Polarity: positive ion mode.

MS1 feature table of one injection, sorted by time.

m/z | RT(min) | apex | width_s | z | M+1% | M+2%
634.640 | 16.02 | 2.6e1 | 6 | 1 | 52 | -
660.651 | 16.02 | 1.5e1 | 5 | - | - | -
638.666 | 16.02 | 1.1e1 | 4 | - | - | -
410.244 | 16.02 | 5.0e1 | 5 | - | - | -
140.999 | 16.02 | 4.4e1 | 15 | - | - | -
606.593 | 16.02 | 3.5e1 | 6 | - | - | -
652.681 | 16.02 | 1.6e1 | 5 | - | - | -
487.372 | 16.02 | 1.3e1 | 9 | - | - | -
165.992 | 16.03 | 2.0e1 | 9 | - | - | -
203.133 | 16.03 | 1.8e1 | 4 | - | - | -
642.612 | 16.03 | 1.2e1 | 6 | - | - | -
223.146 | 16.03 | 9.4e0 | 4 | - | - | -
492.826 | 16.03 | 8.1e0 | 5 | - | - | -
113.016 | 16.04 | 3.7e1 | 5 | - | - | -
594.594 | 16.04 | 3.5e1 | 11 | - | - | -
494.813 | 16.04 | 3.0e1 | 10 | - | - | -
510.497 | 16.04 | 2.7e1 | 4 | - | - | -
596.614 | 16.04 | 2.4e1 | 3 | - | - | -
602.588 | 16.04 | 2.3e1 | 6 | - | - | -
539.548 | 16.04 | 1.7e1 | 4 | - | - | -
285.910 | 16.04 | 6.1e0 | 4 | - | - | -
564.558 | 16.05 | 3.4e1 | 10 | - | - | -
590.567 | 16.05 | 3.2e1 | 3 | - | - | -
113.969 | 16.05 | 2.3e1 | 13 | - | - | -
532.493 | 16.05 | 1.5e1 | 5 | - | - | -
589.564 | 16.05 | 1.0e1 | 4 | - | - | -
470.469 | 16.05 | 8.1e0 | 5 | - | - | -
576.557 | 16.06 | 2.8e1 | 9 | - | - | -
406.351 | 16.06 | 2.6e1 | 5 | - | - | -
413.273 | 16.06 | 2.2e1 | 7 | - | - | -
178.998 | 16.06 | 1.2e1 | 5 | - | - | -
575.420 | 16.06 | 1.0e1 | 4 | - | - | -
554.561 | 16.07 | 3.0e1 | 3 | - | - | -
103.959 | 16.07 | 2.8e1 | 11 | - | - | -
600.557 | 16.07 | 2.0e1 | 4 | - | - | -
101.011 | 16.07 | 1.9e1 | 7 | - | - | -
229.143 | 16.07 | 1.0e1 | 5 | - | - | -
383.321 | 16.08 | 3.7e1 | 4 | - | - | -
608.611 | 16.08 | 3.3e1 | 7 | - | - | -
241.889 | 16.08 | 2.6e1 | 4 | - | - | -
602.569 | 16.08 | 1.9e1 | 8 | - | - | -
124.094 | 16.08 | 9.1e0 | 3 | - | - | -
552.556 | 16.08 | 4.1e1 | 8 | - | - | -
550.548 | 16.08 | 2.8e1 | 5 | - | - | -
530.464 | 16.08 | 9.5e0 | 3 | - | - | -
594.610 | 16.09 | 3.4e1 | 5 | - | - | -
536.521 | 16.09 | 2.8e1 | 11 | - | - | -
582.603 | 16.09 | 2.7e1 | 5 | - | - | -
534.514 | 16.09 | 1.7e1 | 4 | - | - | -
561.538 | 16.09 | 1.1e1 | 3 | - | - | -
597.627 | 16.09 | 1.0e1 | 3 | - | - | -
186.982 | 16.10 | 3.7e1 | 9 | - | - | -
284.913 | 16.10 | 3.2e1 | 7 | - | - | -
526.533 | 16.10 | 1.9e1 | 5 | - | - | -
182.197 | 16.10 | 1.8e1 | 4 | - | - | -
674.663 | 16.10 | 1.8e1 | 5 | - | - | -
549.529 | 16.10 | 1.4e1 | 6 | - | - | -
609.639 | 16.10 | 1.1e1 | 3 | - | - | -
149.938 | 16.10 | 1.0e1 | 4 | - | - | -
568.581 | 16.11 | 3.3e1 | 6 | - | - | -
604.589 | 16.11 | 3.2e1 | 6 | - | - | -
182.193 | 16.11 | 1.8e1 | 4 | - | - | -
273.171 | 16.11 | 1.5e1 | 5 | - | - | -
451.803 | 16.11 | 7.6e0 | 5 | - | - | -
566.570 | 16.12 | 4.4e1 | 20 | - | - | -
524.512 | 16.12 | 2.3e1 | 4 | - | - | -
674.671 | 16.12 | 1.9e1 | 5 | - | - | -
663.446 | 16.12 | 1.0e1 | 6 | - | - | -
109.024 | 16.12 | 5.1e0 | 4 | - | - | -
582.587 | 16.13 | 2.3e1 | 4 | - | - | -
623.632 | 16.13 | 1.6e1 | 6 | - | - | -
157.087 | 16.13 | 1.4e1 | 13 | - | - | -
149.021 | 16.13 | 1.0e1 | 4 | - | - | -
113.018 | 16.13 | 2.7e1 | 13 | - | - | -
586.541 | 16.13 | 1.1e1 | 4 | - | - | -
568.590 | 16.14 | 3.3e1 | 4 | - | - | -
618.600 | 16.14 | 3.0e1 | 15 | - | - | -
548.523 | 16.14 | 2.8e1 | 10 | - | - | -
928.247 | 16.14 | 1.6e1 | 6 | - | - | -
563.539 | 16.14 | 1.5e1 | 7 | - | - | -
110.523 | 16.14 | 1.2e1 | 8 | - | - | -
523.504 | 16.14 | 1.0e1 | 5 | - | - | -
395.226 | 16.14 | 6.1e0 | 4 | - | - | -
110.020 | 16.15 | 4.6e1 | 16 | - | - | -
578.583 | 16.15 | 3.8e1 | 4 | - | - | -
591.572 | 16.15 | 1.5e1 | 5 | - | - | -
170.102 | 16.15 | 1.4e1 | 3 | - | - | -
663.681 | 16.15 | 9.1e0 | 6 | - | - | -
554.574 | 16.16 | 3.2e1 | 5 | - | - | -
252.241 | 16.16 | 1.7e1 | 4 | - | - | -
484.484 | 16.16 | 1.4e1 | 4 | - | - | -
671.646 | 16.16 | 1.3e1 | 4 | - | - | -
707.511 | 16.16 | 8.1e0 | 5 | - | - | -
290.216 | 16.17 | 4.2e1 | 4 | - | - | -
605.593 | 16.17 | 1.8e1 | 6 | - | - | -
238.225 | 16.17 | 1.4e1 | 3 | - | - | -
241.887 | 16.18 | 3.4e1 | 3 | - | - | -
145.965 | 16.18 | 2.9e1 | 5 | - | - | -
602.563 | 16.18 | 2.2e1 | 7 | - | - | -
622.630 | 16.18 | 2.1e1 | 7 | - | - | -
508.496 | 16.18 | 1.7e1 | 7 | - | - | -
621.631 | 16.18 | 1.6e1 | 9 | - | - | -
105.958 | 16.18 | 1.4e1 | 7 | - | - | -
606.609 | 16.18 | 4.0e1 | 8 | - | - | -
268.228 | 16.18 | 3.7e1 | 3 | - | - | -
636.646 | 16.18 | 3.2e1 | 7 | - | - | -
284.918 | 16.18 | 2.8e1 | 7 | - | - | -
635.624 | 16.18 | 1.6e1 | 3 | - | - | -
101.510 | 16.18 | 1.5e1 | 9 | - | - | -
650.680 | 16.18 | 1.4e1 | 5 | - | - | -
114.017 | 16.18 | 1.0e1 | 5 | - | - | -
171.151 | 16.18 | 1.0e1 | 4 | - | - | -
470.472 | 16.18 | 8.7e0 | 5 | - | - | -
592.585 | 16.19 | 4.3e1 | 38 | - | - | -
538.538 | 16.19 | 3.5e1 | 8 | - | - | -
590.569 | 16.19 | 2.8e1 | 7 | - | - | -
569.569 | 16.19 | 1.5e1 | 10 | - | - | -
542.563 | 16.19 | 1.1e1 | 2 | - | - | -
506.470 | 16.19 | 7.1e0 | 4 | - | - | -
534.519 | 16.20 | 1.8e1 | 3 | - | - | -
604.585 | 16.21 | 3.2e1 | 5 | - | - | -
582.590 | 16.21 | 3.0e1 | 5 | - | - | -
648.647 | 16.21 | 2.4e1 | 4 | - | - | -
662.681 | 16.21 | 1.2e1 | 4 | - | - | -
136.022 | 16.21 | 1.1e1 | 4 | - | - | -
603.573 | 16.21 | 1.1e1 | 6 | - | - | -
137.968 | 16.21 | 1.0e1 | 9 | - | - | -
526.532 | 16.22 | 2.0e1 | 5 | - | - | -
670.622 | 16.22 | 8.1e0 | 5 | - | - | -
644.617 | 16.23 | 1.9e1 | 4 | - | - | -
649.662 | 16.23 | 1.3e1 | 4 | - | - | -
531.389 | 16.24 | 1.5e1 | 8 | - | - | -
399.313 | 16.24 | 1.5e1 | 5 | - | - | -
688.676 | 16.24 | 1.3e1 | 3 | - | - | -
539.526 | 16.24 | 1.1e1 | 5 | - | - | -
163.988 | 16.24 | 9.1e0 | 7 | - | - | -
680.720 | 16.24 | 7.1e0 | 4 | - | - | -
445.128 | 16.24 | 4.6e1 | 5 | - | - | -
628.590 | 16.24 | 1.6e1 | 5 | - | - | -
124.093 | 16.24 | 1.2e1 | 9 | - | - | -
584.609 | 16.24 | 8.1e0 | 4 | - | - | -
649.140 | 16.25 | 3.8e1 | 4 | - | - | -
372.110 | 16.25 | 3.4e1 | 3 | - | - | -
651.127 | 16.25 | 2.1e1 | 5 | - | - | -
115.965 | 16.25 | 1.5e1 | 6 | - | - | -
556.590 | 16.25 | 1.4e1 | 4 | - | - | -
690.718 | 16.25 | 1.0e1 | 5 | - | - | -
223.068 | 16.26 | 3.1e1 | 4 | - | - | -
142.992 | 16.26 | 1.9e1 | 11 | - | - | -
551.549 | 16.26 | 1.2e1 | 6 | - | - | -
110.522 | 16.26 | 9.0e0 | 8 | - | - | -
157.087 | 16.27 | 1.5e1 | 6 | - | - | -
542.555 | 16.27 | 1.3e1 | 3 | - | - | -
496.338 | 16.27 | 8.1e0 | 4 | - | - | -
507.475 | 16.27 | 7.4e0 | 7 | - | - | -
136.025 | 16.28 | 1.6e1 | 8 | - | - | -
656.613 | 16.28 | 1.1e1 | 5 | - | - | -
597.594 | 16.28 | 1.1e1 | 5 | - | - | -
606.602 | 16.29 | 3.0e1 | 7 | - | - | -
590.580 | 16.29 | 2.8e1 | 6 | - | - | -
113.966 | 16.29 | 2.2e1 | 7 | - | - | -
579.563 | 16.29 | 1.7e1 | 7 | - | - | -
550.538 | 16.29 | 3.2e1 | 10 | - | - | -
337.339 | 16.29 | 3.2e1 | 6 | - | - | -
555.569 | 16.29 | 1.5e1 | 6 | - | - | -
574.533 | 16.29 | 1.3e1 | 3 | - | - | -
567.581 | 16.29 | 1.2e1 | 7 | - | - | -
481.438 | 16.29 | 7.1e0 | 4 | - | - | -
578.570 | 16.30 | 3.3e1 | 3 | - | - | -
494.819 | 16.30 | 2.5e1 | 4 | - | - | -
595.598 | 16.30 | 1.5e1 | 3 | - | - | -
229.143 | 16.30 | 1.0e1 | 3 | - | - | -
273.170 | 16.31 | 3.2e1 | 5 | - | - | -
636.637 | 16.31 | 2.8e1 | 3 | - | - | -
622.633 | 16.31 | 2.6e1 | 4 | - | - | -
927.259 | 16.31 | 1.8e1 | 6 | - | - | -
677.665 | 16.31 | 7.1e0 | 4 | - | - | -
580.595 | 16.32 | 3.3e1 | 5 | - | - | -
145.963 | 16.32 | 2.7e1 | 5 | - | - | -
539.544 | 16.32 | 2.2e1 | 5 | - | - | -
588.550 | 16.32 | 1.9e1 | 3 | - | - | -
102.081 | 16.32 | 1.6e1 | 4 | - | - | -
931.240 | 16.32 | 1.5e1 | 4 | - | - | -
527.551 | 16.32 | 8.9e0 | 4 | - | - | -
143.963 | 16.33 | 5.0e1 | 21 | - | - | -
576.558 | 16.33 | 2.7e1 | 8 | - | - | -
604.583 | 16.33 | 2.6e1 | 3 | - | - | -
575.427 | 16.33 | 1.1e1 | 5 | - | - | -
101.967 | 16.33 | 5.4e0 | 8 | - | - | -
638.232 | 16.34 | 4.6e1 | 3 | - | - | -
101.508 | 16.34 | 1.2e1 | 3 | - | - | -
646.628 | 16.35 | 2.4e1 | 11 | - | - | -
536.522 | 16.35 | 2.0e1 | 5 | - | - | -
112.086 | 16.35 | 8.7e0 | 11 | - | - | -
484.498 | 16.35 | 7.8e0 | 4 | - | - | -
102.129 | 16.35 | 3.4e1 | 30 | - | - | -
618.594 | 16.35 | 2.7e1 | 3 | - | - | -
929.231 | 16.35 | 2.3e1 | 5 | - | - | -
171.147 | 16.35 | 9.1e0 | 7 | - | - | -
182.194 | 16.36 | 2.5e1 | 13 | - | - | -
